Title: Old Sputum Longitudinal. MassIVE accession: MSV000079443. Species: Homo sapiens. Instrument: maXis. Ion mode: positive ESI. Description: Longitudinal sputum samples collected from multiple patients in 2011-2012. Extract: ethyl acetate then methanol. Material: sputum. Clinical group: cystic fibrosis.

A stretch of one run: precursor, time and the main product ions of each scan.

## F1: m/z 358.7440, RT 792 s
# vs (above 70% of base peak)
347.2339, 338.7301
# s (30-70%)
349.3116, 347.7368, 341.2376, 340.2352, 339.2284, 338.2433, 329.7117, 327.2493, 313.3317, 313.2648, 240.7727, 215.1329, 212.1260, 162.9115, 154.9956, 88.9260

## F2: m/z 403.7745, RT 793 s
# vs (above 70% of base peak)
343.1901
# s (30-70%)
385.2800, 383.2573, 368.2822, 360.7815, 350.7876, 350.2707, 341.7595, 337.2011, 319.1917, 264.2606, 233.1376
# m (10-30%)
369.7940, 369.2883, 360.2826, 359.2750, 344.6898, 275.1722

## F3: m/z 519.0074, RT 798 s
# vs (above 70% of base peak)
498.4833, 451.4883
# s (30-70%)
516.5039, 507.4904, 507.4525, 503.2649, 494.8736, 489.4756, 464.2618, 455.2735, 454.5521, 453.1831, 448.5320, 442.4976, 395.9705, 395.4877, 354.0458, 264.0008

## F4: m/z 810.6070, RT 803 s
# vs (above 70% of base peak)
184.0665
# s (30-70%)
780.5524, 766.5255, 755.5159, 748.5161, 721.7937, 708.5034, 696.3128, 653.7205, 644.6469, 636.6753, 627.6414, 624.5002, 492.2350, 489.2468, 452.2814, 204.0727, 155.0722

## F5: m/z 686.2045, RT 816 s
# vs (above 70% of base peak)
359.0297, 355.0661
# s (30-70%)
631.0350, 594.2054, 537.8997, 361.0261, 360.0417, 341.0162, 300.0536, 286.9995, 285.0076, 284.9035, 225.0194, 221.0824, 210.0099, 162.0009, 149.0590, 148.0647

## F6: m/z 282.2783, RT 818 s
# vs (above 70% of base peak)
245.8867
# s (30-70%)
268.9012, 265.9049, 245.9117, 236.9318, 235.8703, 226.8975, 202.0398, 186.9310, 176.9260, 176.0221, 167.9085, 134.0516, 100.9651
# m (10-30%)
263.8958, 247.8812, 246.8923, 121.0938

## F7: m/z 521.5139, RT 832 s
# vs (above 70% of base peak)
507.4936
# s (30-70%)
507.9940, 500.4881, 499.4783, 499.0204, 498.4875, 483.1009, 478.5768, 452.4972, 451.9971, 451.4855, 442.9915, 433.4832, 418.8825, 395.0367, 369.4573, 353.2563, 349.1587

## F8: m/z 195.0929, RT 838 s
# vs (above 70% of base peak)
171.0392
# s (30-70%)
191.9379, 189.0491, 176.9685, 176.9077, 174.9800, 170.9568, 170.0294, 168.9441, 156.9709, 155.0301, 140.9029, 135.9381, 128.9473, 128.9312, 113.9621, 97.9827, 91.8694
